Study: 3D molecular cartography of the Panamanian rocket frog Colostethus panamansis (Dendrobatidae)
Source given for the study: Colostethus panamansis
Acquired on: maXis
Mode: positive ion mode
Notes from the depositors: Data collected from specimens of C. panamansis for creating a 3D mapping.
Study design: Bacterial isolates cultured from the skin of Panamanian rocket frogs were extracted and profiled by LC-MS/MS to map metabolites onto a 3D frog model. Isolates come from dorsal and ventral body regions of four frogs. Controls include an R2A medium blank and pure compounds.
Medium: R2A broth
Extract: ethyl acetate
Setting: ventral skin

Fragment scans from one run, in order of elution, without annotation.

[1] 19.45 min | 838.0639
mz | Int.
838.0690 | 69.4
836.0923 | 21.5
835.5793 | 22.2
835.4634 | 17.8
827.0743 | 15.2
385.3610 | 30.8
377.2198 | 16.9
341.3396 | 18.0
333.1907 | 18.7
309.1893 | 15.7
283.1750 | 23.1
239.1430 | 17.7
231.1962 | 18.5
221.1393 | 65.2
210.1190 | 21.7
188.1039 | 27.9
177.1123 | 100.0
173.1551 | 33.9
166.0900 | 38.3
144.0767 | 17.4
133.0861 | 91.7
131.0695 | 14.4

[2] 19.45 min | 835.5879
mz | Int.
421.2387 | 11.7
419.2083 | 10.8
386.3666 | 13.0
377.2150 | 20.1
353.2153 | 14.3
341.3431 | 30.0
327.1960 | 11.8
283.1724 | 19.0
231.1974 | 19.6
221.1341 | 38.6
210.1168 | 28.5
199.1248 | 13.3
188.1041 | 10.6
177.1114 | 100.0
175.0953 | 25.6
173.1541 | 12.9
167.1782 | 11.8
166.0871 | 22.4
144.0765 | 14.8
133.0846 | 78.9
117.0888 | 13.7
115.1166 | 11.3

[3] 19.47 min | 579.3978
mz | Int.
577.4043 | 17.9
569.3157 | 20.4
517.2797 | 14.5
509.3618 | 16.3
481.2668 | 14.1
421.2473 | 14.3
377.2122 | 37.5
333.1877 | 31.3
289.1636 | 19.1
283.1789 | 31.8
265.1732 | 15.6
232.1269 | 23.0
221.1345 | 21.2
210.1197 | 42.4
199.0879 | 13.7
188.1033 | 32.1
177.1118 | 79.5
166.0850 | 25.4
164.1007 | 16.0
155.0977 | 19.7
144.0764 | 43.2
133.0853 | 100.0

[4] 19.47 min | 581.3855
mz | Int.
579.3153 | 15.1
570.3156 | 23.3
569.3170 | 21.3
525.2861 | 23.0
421.2345 | 31.7
385.3779 | 17.2
377.2172 | 29.8
353.2173 | 15.1
334.1775 | 17.8
333.1908 | 19.9
327.2053 | 17.2
283.1779 | 18.5
232.1393 | 17.0
221.1390 | 35.3
188.1036 | 57.0
177.1125 | 74.5
166.0947 | 44.5
144.0777 | 39.3
133.0864 | 100.0
117.0896 | 26.7

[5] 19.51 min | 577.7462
mz | Int.
569.3160 | 10.8
526.2918 | 11.5
499.3613 | 11.6
443.3103 | 12.3
419.2305 | 12.8
413.2936 | 14.3
377.2126 | 34.5
337.1035 | 14.5
336.2567 | 10.9
333.1960 | 11.7
331.1676 | 12.2
301.1387 | 12.7
283.1776 | 13.8
254.1443 | 10.9
221.1383 | 15.6
188.1053 | 13.0
177.1098 | 41.2
146.0949 | 22.6
144.0770 | 17.4
133.0856 | 100.0
124.0779 | 22.9
117.0920 | 16.5

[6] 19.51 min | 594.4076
mz | Int.
592.4355 | 11.8
569.3181 | 23.3
485.3488 | 15.7
465.2596 | 14.0
422.2397 | 19.8
421.2354 | 20.8
375.2072 | 20.3
327.3335 | 51.2
311.3087 | 22.2
310.3123 | 100.0
309.3237 | 35.4
283.1714 | 14.0
265.1673 | 13.1
239.1459 | 15.5
210.1154 | 15.4
177.1124 | 47.7
166.0904 | 28.9
163.0783 | 11.9
144.0761 | 12.5
133.0854 | 59.4
131.0678 | 12.3
102.0686 | 15.1

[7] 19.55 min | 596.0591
mz | Int.
594.3757 | 16.7
582.3258 | 17.8
569.3160 | 20.1
485.3501 | 16.7
421.2406 | 33.7
377.2235 | 33.3
375.2025 | 18.9
333.1956 | 17.7
327.3331 | 32.7
311.3094 | 25.5
310.3111 | 54.9
283.1739 | 43.2
239.1435 | 18.7
232.1274 | 26.4
221.1394 | 21.8
210.1151 | 21.9
177.1109 | 100.0
166.0912 | 22.8
144.0778 | 59.1
133.0848 | 72.3
117.0898 | 15.6
102.0691 | 16.0

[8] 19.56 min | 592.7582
mz | Int.
481.2627 | 13.5
437.2468 | 14.4
421.2468 | 19.8
419.2289 | 13.2
377.2123 | 23.1
353.2201 | 13.4
337.1055 | 11.8
333.1884 | 15.1
327.3393 | 38.4
311.3141 | 17.7
310.3090 | 56.5
309.3262 | 17.3
283.1747 | 24.9
254.1475 | 13.0
221.1407 | 21.3
210.1196 | 19.3
199.0937 | 13.7
188.1013 | 25.8
177.1113 | 56.1
166.0908 | 37.5
144.0758 | 29.6
133.0862 | 100.0

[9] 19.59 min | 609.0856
mz | Int.
569.3242 | 15.4
523.2810 | 16.6
513.3677 | 13.4
471.3343 | 17.0
421.2478 | 17.8
385.3653 | 15.2
341.3371 | 19.8
338.1087 | 15.0
337.1076 | 15.3
283.1754 | 42.7
254.1459 | 19.9
232.1291 | 17.7
221.1350 | 24.4
210.1206 | 24.1
188.1063 | 31.9
186.9958 | 14.0
177.1135 | 57.0
166.0888 | 38.5
144.0748 | 31.4
133.0856 | 100.0
123.0834 | 13.5
102.0703 | 17.5

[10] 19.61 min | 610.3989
mz | Int.
569.3122 | 17.2
567.2943 | 21.1
543.3853 | 25.4
525.2889 | 17.6
421.2367 | 27.7
377.2128 | 30.0
338.1018 | 15.0
337.1021 | 20.2
333.1869 | 17.2
283.1733 | 29.2
232.1264 | 29.6
221.1374 | 33.2
210.1165 | 32.6
199.0938 | 23.0
188.1030 | 78.3
178.1168 | 15.5
177.1105 | 100.0
175.0988 | 15.4
166.0895 | 33.9
144.0773 | 56.2
133.0870 | 65.9
117.0930 | 36.7

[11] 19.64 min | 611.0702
mz | Int.
569.3072 | 26.0
551.3112 | 30.8
485.3392 | 20.7
465.2520 | 18.6
455.3307 | 20.9
443.2912 | 18.4
421.2431 | 27.7
377.2127 | 45.9
337.1056 | 18.2
333.1854 | 40.6
327.1997 | 27.2
283.1738 | 52.2
265.1640 | 23.8
239.1501 | 29.6
210.1156 | 28.4
188.1055 | 59.4
177.1140 | 90.3
166.0920 | 100.0
159.1031 | 18.7
144.0784 | 32.6
133.0866 | 74.8
117.0894 | 21.3

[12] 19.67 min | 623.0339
mz | Int.
623.0303 | 100.0
558.0168 | 33.5
541.0064 | 10.2
540.0068 | 79.4
478.9924 | 6.0
477.9900 | 29.9
475.9915 | 15.6
457.9877 | 6.4
455.9908 | 11.9
415.9740 | 15.1
413.9742 | 9.7
393.9719 | 22.8
351.9561 | 10.1
331.9515 | 7.1
311.9466 | 5.0
291.9359 | 5.6
290.9253 | 5.1
289.9404 | 4.7
269.9371 | 6.5
204.9741 | 5.3
177.1118 | 10.7
133.0872 | 8.8

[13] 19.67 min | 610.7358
mz | Int.
569.3148 | 30.2
551.3121 | 13.4
501.3376 | 13.7
457.3206 | 13.0
421.2391 | 30.0
399.2726 | 13.2
378.2154 | 16.8
377.2151 | 41.3
375.1967 | 13.6
333.1852 | 21.0
289.1591 | 13.0
283.1784 | 14.6
239.1456 | 13.5
221.1382 | 53.5
210.1146 | 23.2
199.0955 | 14.8
188.1028 | 53.9
177.1122 | 66.3
166.0896 | 37.2
155.1079 | 18.8
144.0762 | 57.1
133.0862 | 100.0

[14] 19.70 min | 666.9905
mz | Int.
665.4435 | 9.5
664.4818 | 13.8
482.3623 | 9.4
427.2957 | 11.4
387.2491 | 16.0
369.2610 | 11.2
365.1322 | 22.1
337.1135 | 13.4
311.2187 | 11.6
307.2431 | 12.9
289.2398 | 29.8
268.9982 | 10.2
233.1718 | 13.3
231.1921 | 56.8
214.1575 | 18.5
177.1162 | 10.8
175.1342 | 25.8
174.1541 | 9.0
173.1535 | 100.0
133.0846 | 15.7
117.0905 | 21.4
115.1123 | 44.8

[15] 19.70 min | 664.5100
mz | Int.
662.4326 | 9.4
607.3996 | 8.7
495.2664 | 10.3
487.3359 | 9.0
366.1357 | 10.8
365.1418 | 15.7
337.1020 | 16.7
311.2959 | 10.7
311.2232 | 9.9
269.7219 | 8.7
251.0316 | 16.4
233.1782 | 17.4
232.1930 | 9.1
231.1976 | 37.5
217.1031 | 11.3
214.1538 | 18.8
177.1518 | 8.8
175.1346 | 22.3
173.1545 | 100.0
117.0873 | 33.9
116.1189 | 12.1
115.1143 | 58.0

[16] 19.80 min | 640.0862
mz | Int.
421.2359 | 43.2
419.2178 | 18.9
377.2126 | 40.8
375.1957 | 22.1
333.1833 | 17.8
295.1147 | 18.9
283.1751 | 37.2
232.1278 | 30.2
221.1360 | 26.6
210.1165 | 22.9
199.0924 | 17.5
197.2308 | 19.5
188.1034 | 69.1
179.1222 | 18.1
178.1130 | 34.6
177.1108 | 80.5
166.0920 | 47.1
144.0755 | 42.4
133.0856 | 100.0
117.0898 | 24.5

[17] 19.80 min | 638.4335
mz | Int.
613.3580 | 18.7
435.2106 | 17.8
378.2229 | 18.3
377.2084 | 30.0
337.1043 | 27.0
333.1874 | 21.6
327.2003 | 30.9
311.2902 | 21.9
283.1750 | 34.5
254.1461 | 24.8
245.1408 | 17.6
221.1417 | 19.8
210.1221 | 20.6
188.1019 | 73.6
177.1122 | 98.9
175.0991 | 20.9
166.0888 | 100.0
144.0769 | 52.9
133.0867 | 98.5
124.0811 | 24.5
117.0894 | 26.3
102.0697 | 18.8

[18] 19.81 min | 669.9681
mz | Int.
669.9674 | 100.0
667.4272 | 2.7
635.4651 | 2.4
603.4033 | 2.6
601.4397 | 2.5
505.3424 | 7.0
487.3156 | 3.2
429.2793 | 4.7
427.3073 | 2.6
371.2470 | 4.8
347.2735 | 2.7
307.2470 | 3.0
231.1954 | 7.0
214.1590 | 3.9
210.1185 | 3.5
193.0829 | 4.0
185.1370 | 4.8
174.1558 | 4.6
173.1514 | 24.1
157.1190 | 2.6
117.0926 | 2.4
115.1124 | 10.7

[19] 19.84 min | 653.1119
mz | Int.
618.5920 | 3.9
463.2539 | 4.5
365.1331 | 10.2
339.1037 | 5.3
338.1056 | 24.7
337.1069 | 100.0
333.1903 | 7.3
283.1705 | 7.8
265.1733 | 4.6
239.1440 | 4.3
221.1361 | 6.7
210.1143 | 14.1
188.1033 | 9.9
177.1110 | 19.0
175.1302 | 4.8
173.1568 | 9.3
166.0887 | 5.3
144.0761 | 8.7
133.0865 | 18.6
117.0917 | 5.9
115.1165 | 4.1
97.1001 | 5.7

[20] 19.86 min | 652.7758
mz | Int.
613.3378 | 4.8
544.3920 | 5.2
421.2447 | 5.4
378.2264 | 4.2
377.2380 | 5.4
365.1333 | 6.8
341.3532 | 5.3
338.1083 | 23.5
337.1040 | 100.0
337.0594 | 6.8
335.2268 | 5.7
327.1998 | 5.0
298.2623 | 4.4
232.1337 | 6.8
210.1158 | 5.6
199.0932 | 5.2
188.1032 | 18.8
177.1126 | 28.8
175.0950 | 12.5
173.1541 | 8.0
166.0873 | 7.9
133.0874 | 35.7

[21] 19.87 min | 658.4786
mz | Int.
656.7452 | 62.8
656.4967 | 5.4
656.4121 | 51.2
656.0764 | 100.0
642.4077 | 7.3
641.7350 | 6.6
636.6043 | 5.5
597.3578 | 6.3
481.2277 | 7.2
423.1142 | 5.9
409.2689 | 7.5
406.2295 | 5.9
341.1513 | 10.1
337.1070 | 5.3
259.1232 | 6.5
200.1009 | 5.3
189.1110 | 7.6
178.1147 | 7.3
177.1116 | 8.9
175.1303 | 17.9
173.1534 | 25.7
115.1127 | 21.4

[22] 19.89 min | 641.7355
mz | Int.
641.7348 | 100.0
529.3707 | 8.0
485.3372 | 8.5
438.1966 | 7.1
437.2433 | 7.3
421.2324 | 16.2
419.2148 | 8.0
377.2113 | 13.8
365.1313 | 8.5
333.1896 | 10.3
331.1776 | 7.5
283.1842 | 7.1
239.1449 | 8.6
232.1268 | 10.8
221.1378 | 13.8
210.1220 | 12.8
188.1075 | 19.0
177.1165 | 17.1
166.0906 | 16.1
144.0784 | 12.8
134.0888 | 7.6
133.0838 | 17.1

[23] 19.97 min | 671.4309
mz | Int.
671.4263 | 100.0
669.4641 | 60.4
615.4192 | 26.4
543.3969 | 15.5
463.2520 | 12.2
441.2477 | 23.1
421.2453 | 20.0
377.2217 | 25.1
333.1820 | 18.6
289.1639 | 18.7
283.1725 | 17.5
254.1390 | 17.8
243.1181 | 12.2
210.1172 | 43.4
199.0948 | 22.9
178.1172 | 13.6
177.1124 | 25.1
166.0930 | 21.3
144.0822 | 16.9
133.0854 | 15.2
132.9863 | 14.2
102.0678 | 17.2

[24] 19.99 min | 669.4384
mz | Int.
657.3605 | 14.7
529.3695 | 14.5
525.2966 | 13.8
393.2087 | 13.8
333.1829 | 15.4
325.1654 | 16.3
309.1920 | 23.4
289.1563 | 17.2
283.1736 | 32.5
254.1381 | 17.7
232.1298 | 16.8
221.1328 | 21.7
218.9212 | 16.0
199.0935 | 14.7
188.1047 | 40.5
177.1117 | 72.4
173.1504 | 20.8
166.0886 | 38.8
161.1195 | 17.0
144.0747 | 42.2
133.0858 | 100.0
117.0903 | 25.4

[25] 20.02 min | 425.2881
mz | Int.
425.2870 | 100.0
393.3441 | 4.6
382.2382 | 9.1
380.3169 | 5.6
365.1267 | 5.3
359.2542 | 5.9
358.2752 | 6.0
358.1407 | 4.6
357.2751 | 5.4
354.9955 | 4.6
351.1411 | 4.6
315.1300 | 4.6
298.1638 | 8.8
294.0761 | 5.1
270.1755 | 8.9
251.0957 | 4.8
237.1309 | 4.7
189.1645 | 6.2
156.0988 | 4.9
125.0570 | 4.4
123.0196 | 4.4
122.0352 | 4.8

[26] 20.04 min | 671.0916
mz | Int.
671.0852 | 100.0
669.4722 | 12.1
657.3602 | 6.6
613.3528 | 4.0
479.2661 | 4.5
421.2437 | 6.8
402.3000 | 4.6
380.8022 | 5.1
377.2148 | 9.5
365.1443 | 4.0
310.1868 | 4.6
295.1380 | 3.9
276.1606 | 6.0
254.1404 | 5.8
239.1496 | 5.3
233.1398 | 4.1
232.1324 | 5.1
188.1045 | 10.2
177.1104 | 8.5
166.0886 | 8.0
144.0760 | 8.8
133.0876 | 13.2

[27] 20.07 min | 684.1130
mz | Int.
684.1063 | 29.1
682.2734 | 22.3
681.4763 | 37.5
681.2699 | 53.7
617.4221 | 32.6
607.3891 | 30.2
427.3107 | 24.6
366.1389 | 31.4
365.1427 | 30.2
283.1706 | 49.8
277.1706 | 22.8
233.1732 | 40.5
232.1333 | 49.0
226.9524 | 28.6
221.1360 | 38.9
216.9230 | 49.4
188.1042 | 100.0
177.1119 | 64.7
175.0977 | 27.1
144.0777 | 83.7
133.0862 | 85.4
117.0916 | 54.3

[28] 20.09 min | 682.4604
mz | Int.
680.4771 | 14.2
680.4407 | 12.5
663.4630 | 14.5
551.3253 | 15.1
421.2448 | 12.2
377.2179 | 15.8
366.1336 | 18.4
365.1354 | 100.0
337.1090 | 27.9
283.1706 | 21.2
232.1296 | 15.7
226.9520 | 16.9
223.1277 | 15.3
221.1172 | 13.7
216.9203 | 19.5
214.1521 | 22.3
199.1242 | 18.8
177.1107 | 58.4
175.0962 | 12.8
166.0924 | 29.8
144.0766 | 22.8
133.0844 | 23.1

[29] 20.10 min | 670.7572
mz | Int.
670.7541 | 100.0
421.2403 | 8.8
397.2349 | 7.6
377.2133 | 10.2
349.1757 | 5.6
337.1050 | 7.4
333.1898 | 8.9
325.1734 | 5.5
305.1605 | 6.7
283.1820 | 7.2
251.0320 | 6.8
235.8020 | 5.8
229.0630 | 5.5
226.9509 | 9.4
216.9225 | 16.1
210.1193 | 12.2
188.1042 | 20.1
177.1112 | 7.5
166.0933 | 10.7
164.9950 | 9.4
144.0767 | 10.1
133.0850 | 7.7

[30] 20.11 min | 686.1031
mz | Int.
686.0973 | 100.0
657.3565 | 10.2
499.3598 | 7.7
427.3028 | 6.7
421.2332 | 7.8
412.8524 | 7.6
377.2191 | 17.1
371.2207 | 6.6
358.2723 | 7.7
336.2569 | 7.9
283.1738 | 8.3
276.1530 | 8.1
237.1095 | 13.2
218.9292 | 6.8
216.9229 | 19.7
210.1172 | 7.1
188.1021 | 24.8
177.1112 | 14.3
173.1526 | 16.9
166.0910 | 13.4
144.0766 | 27.0
133.0839 | 21.8
